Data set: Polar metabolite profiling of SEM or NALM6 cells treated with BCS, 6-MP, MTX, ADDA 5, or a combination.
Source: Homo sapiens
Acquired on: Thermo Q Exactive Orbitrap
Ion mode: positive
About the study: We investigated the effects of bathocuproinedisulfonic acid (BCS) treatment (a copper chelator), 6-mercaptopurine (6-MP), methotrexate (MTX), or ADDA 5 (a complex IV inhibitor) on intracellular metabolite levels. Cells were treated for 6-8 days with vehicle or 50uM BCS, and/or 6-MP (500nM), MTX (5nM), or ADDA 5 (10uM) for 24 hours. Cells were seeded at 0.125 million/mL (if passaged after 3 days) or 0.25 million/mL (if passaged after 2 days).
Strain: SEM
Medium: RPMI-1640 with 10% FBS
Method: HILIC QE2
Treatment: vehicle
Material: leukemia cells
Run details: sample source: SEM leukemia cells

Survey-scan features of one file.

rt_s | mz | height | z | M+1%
596 | 98.984 | 1.1e6 | - | -
596 | 197.092 | 8.1e5 | - | -
596 | 428.093 | 4.7e5 | - | -
596 | 379.059 | 3.9e5 | - | -
596 | 398.082 | 3.4e5 | - | -
596 | 461.077 | 3.0e5 | - | -
596 | 140.011 | 2.1e5 | - | -
596 | 357.008 | 1.7e5 | - | -
596 | 805.133 | 1.6e5 | - | -
596 | 218.114 | 1.5e5 | - | -
596 | 475.095 | 1.5e5 | - | -
596 | 361.124 | 1.0e5 | - | -
597 | 216.087 | 1.3e6 | - | -
597 | 306.075 | 1.2e6 | 1 | 11
597 | 173.021 | 8.5e5 | - | -
597 | 413.064 | 8.4e5 | 1 | 22
597 | 981.142 | 5.5e5 | 1 | 46
597 | 454.119 | 4.7e5 | - | -
597 | 315.080 | 4.6e5 | - | -
597 | 234.097 | 3.9e5 | - | -
597 | 279.082 | 3.6e5 | - | -
597 | 355.011 | 2.1e5 | - | -
597 | 328.124 | 1.7e5 | - | -
597 | 134.060 | 1.7e5 | - | -
597 | 362.032 | 1.6e5 | - | -
597 | 178.159 | 1.4e5 | - | -
597 | 277.091 | 1.3e5 | - | -
597 | 229.199 | 1.0e5 | - | -
599 | 166.063 | 7.0e5 | - | -
599 | 154.050 | 5.3e5 | - | -
599 | 188.055 | 2.6e5 | - | -
599 | 280.102 | 2.5e5 | - | -
599 | 382.145 | 2.0e5 | - | -
599 | 122.060 | 1.9e5 | - | -
599 | 243.061 | 1.8e5 | - | -
599 | 351.043 | 1.8e5 | - | -
599 | 295.102 | 1.7e5 | - | -
599 | 682.127 | 1.1e5 | - | -
599 | 178.050 | 1.1e5 | - | -
599 | 421.334 | 9.8e4 | - | -
600 | 180.066 | 1.1e6 | 1 | 13
600 | 448.047 | 6.7e5 | - | -
600 | 953.153 | 6.6e5 | 1 | 40
600 | 602.156 | 4.9e5 | - | -
600 | 441.060 | 3.9e5 | - | -
600 | 88.022 | 2.5e5 | - | -
600 | 124.039 | 2.1e5 | - | -
600 | 181.061 | 1.5e5 | - | -
600 | 164.143 | 1.4e5 | - | -
600 | 195.123 | 1.3e5 | - | -
602 | 397.069 | 9.8e5 | - | -
602 | 431.075 | 6.4e5 | 1 | 20
602 | 292.114 | 5.9e5 | - | -
602 | 277.055 | 2.6e5 | - | -
602 | 187.024 | 1.8e5 | - | -
602 | 321.064 | 1.2e5 | - | -
603 | 489.114 | 1.9e5 | - | -
603 | 194.085 | 1.7e5 | - | -
603 | 170.045 | 1.2e5 | - | -
603 | 642.144 | 1.2e5 | - | -
605 | 499.063 | 9.9e5 | 1 | 23
605 | 158.154 | 5.9e5 | - | -
605 | 321.054 | 5.2e5 | - | -
605 | 273.119 | 3.9e5 | - | -
605 | 215.074 | 2.2e5 | - | -
605 | 307.113 | 2.1e5 | - | -
605 | 136.039 | 1.7e5 | - | -
605 | 547.152 | 1.1e5 | - | -
605 | 237.164 | 1.1e5 | - | -
606 | 162.055 | 7.0e5 | - | -
606 | 277.150 | 5.0e5 | - | -
606 | 198.076 | 4.6e5 | - | -
606 | 423.124 | 3.0e5 | - | -
606 | 153.066 | 2.2e5 | - | -
606 | 238.082 | 1.5e5 | - | -
606 | 187.071 | 1.4e5 | - | -
606 | 166.096 | 1.3e5 | - | -
608 | 205.082 | 8.2e5 | - | -
608 | 259.092 | 4.8e5 | - | -
608 | 450.018 | 2.8e5 | - | -
608 | 228.050 | 2.6e5 | - | -
608 | 287.159 | 1.5e5 | - | -
608 | 143.034 | 1.4e5 | - | -
609 | 245.113 | 1.1e6 | - | -
609 | 215.102 | 8.4e5 | - | -
609 | 244.190 | 2.8e5 | - | -
609 | 166.085 | 2.7e5 | - | -
609 | 175.071 | 2.4e5 | - | -
609 | 320.099 | 1.2e5 | - | -
609 | 491.033 | 1.1e5 | - | -
611 | 773.151 | 8.5e5 | 1 | 25
611 | 265.103 | 8.3e5 | - | -
611 | 302.087 | 4.2e5 | - | -
611 | 422.035 | 1.9e5 | - | -
611 | 292.102 | 1.6e5 | - | -
612 | 167.068 | 1.2e6 | - | -
612 | 429.059 | 7.7e5 | 1 | 26
612 | 405.009 | 4.6e5 | - | -
612 | 212.056 | 2.8e5 | - | -
612 | 178.123 | 2.2e5 | - | -
